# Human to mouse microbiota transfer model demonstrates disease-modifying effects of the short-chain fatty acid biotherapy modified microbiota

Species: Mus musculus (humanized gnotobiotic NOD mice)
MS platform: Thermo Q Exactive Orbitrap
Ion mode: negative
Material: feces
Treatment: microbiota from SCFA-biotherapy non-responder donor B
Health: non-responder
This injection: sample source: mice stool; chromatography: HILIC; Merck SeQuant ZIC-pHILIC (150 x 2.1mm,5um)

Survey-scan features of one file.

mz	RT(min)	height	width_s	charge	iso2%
281.1975	4.12	2.9e6	18	-	-
462.2981	4.12	2.8e6	36	-	-
331.2478	4.13	7.5e6	12	-	-
187.0883	4.13	7.4e6	41	-	-
439.2653	4.13	6.2e6	40	-	-
403.2693	4.13	5.3e6	18	-	-
289.6296	4.13	4.7e6	37	-	-
484.3155	4.13	3.1e6	19	-	-
375.2902	4.17	3.1e6	49	-	-
289.1279	4.18	1.3e7	70	-	-
324.1311	4.18	3.9e6	9	-	-
339.1557	4.20	1.3e7	35	-	-
393.2273	4.20	4.2e6	34	-	-
518.3176	4.20	3.2e6	10	-	-
471.3117	4.20	3.0e6	55	-	-
171.1387	4.20	2.7e6	22	-	-
556.3245	4.21	7.6e6	47	-	-
279.1914	4.21	5.2e6	19	-	-
455.3522	4.23	1.8e7	69	-	-
279.2583	4.23	7.4e6	18	-	-
281.3065	4.23	3.0e6	10	-	-
471.3472	4.24	9.8e6	53	-	-
649.3450	4.24	7.8e6	37	1	-
316.1346	4.24	3.0e6	26	-	-
277.1562	4.27	5.5e6	33	-	-
436.2826	4.29	3.1e6	49	-	-
452.2776	4.32	2.1e7	48	-	-
557.3284	4.32	2.9e6	44	-	-
279.1816	4.36	5.6e6	5	-	-
263.1299	4.36	4.5e6	13	-	-
179.0910	4.36	2.8e6	13	-	-
290.1357	4.39	4.0e7	55	2	-
257.0817	4.39	1.2e7	31	-	-
489.3567	4.39	4.9e6	23	-	-
281.2807	4.39	3.4e6	14	-	-
279.2906	4.39	3.1e6	13	-	-
504.3404	4.39	3.1e6	27	-	-
581.3254	4.39	2.9e6	14	-	-
456.3559	4.41	6.5e6	51	-	-
458.3714	4.41	5.0e6	39	-	-
238.1081	4.41	4.4e6	11	-	-
472.3505	4.42	3.6e6	50	-	-
453.2815	4.44	5.0e6	48	-	-
438.2619	4.45	2.4e7	38	-	-
457.3678	4.45	1.5e7	50	-	-
243.1711	4.45	1.1e7	14	-	-
330.2357	4.45	2.7e6	41	-	-
474.3661	4.47	4.3e6	25	-	-
487.3417	4.50	1.7e7	40	1	-
503.3367	4.50	8.6e6	33	-	-
294.1478	4.50	4.7e6	25	-	-
473.3624	4.51	1.1e7	35	-	-
519.3305	4.51	4.9e6	17	1	-
589.3017	4.53	3.7e6	11	-	-
295.1553	4.54	1.6e7	26	2	-
424.2464	4.54	5.7e6	31	-	-
591.3175	4.56	4.6e6	29	1	-
619.2966	4.56	3.0e6	23	1	-
406.2675	4.57	4.7e6	18	-	-
449.3266	4.57	2.8e6	15	-	-
391.2850	4.59	6.9e7	35	1	5
941.5084	4.59	2.8e6	15	1	-
514.2835	4.60	2.7e7	35	1	9
405.2642	4.62	1.6e7	30	-	-
129.0555	4.63	3.8e6	6	-	-
229.1554	4.65	9.6e6	11	1	-
253.1080	4.65	8.3e6	19	-	-
112.9855	4.65	3.2e6	5	-	-
284.6466	4.66	3.0e6	11	-	-
407.2797	4.69	2.7e8	12	1	4
249.1495	4.69	6.4e7	26	2	-
343.2123	4.69	3.2e7	6	1	-
499.3061	4.69	1.7e7	33	1	-
637.3084	4.69	1.7e7	6	1	13
327.2169	4.69	6.9e6	15	1	-
273.1707	4.69	5.9e6	7	-	-
427.2332	4.69	5.9e6	6	-	-
409.2222	4.69	5.8e6	29	-	-
359.2071	4.69	5.7e6	6	-	-
491.2862	4.69	5.6e6	9	1	-
377.1966	4.69	4.2e6	11	-	-
330.2032	4.69	4.0e6	11	1	-
373.1680	4.69	3.9e6	5	-	-
341.1966	4.69	3.9e6	6	-	-
186.0806	4.69	3.8e6	11	-	-
411.2382	4.69	3.7e6	5	1	-
264.1384	4.69	3.5e6	9	-	-
227.1289	4.69	3.5e6	7	-	-
383.2074	4.69	3.3e6	5	-	-
367.2121	4.69	3.3e6	10	-	-
225.1133	4.69	3.2e6	12	-	-
128.0351	4.69	3.1e6	7	-	-
357.2136	4.69	2.8e6	5	-	-
233.6044	4.69	2.7e6	4	-	-
373.2587	4.69	2.7e6	25	-	-
423.2047	4.69	2.7e6	11	2	-
283.1461	4.71	2.1e8	11	2	-
257.1472	4.71	3.5e7	5	2	-
250.1575	4.71	3.5e7	7	2	-
567.2993	4.71	3.1e7	12	1	10
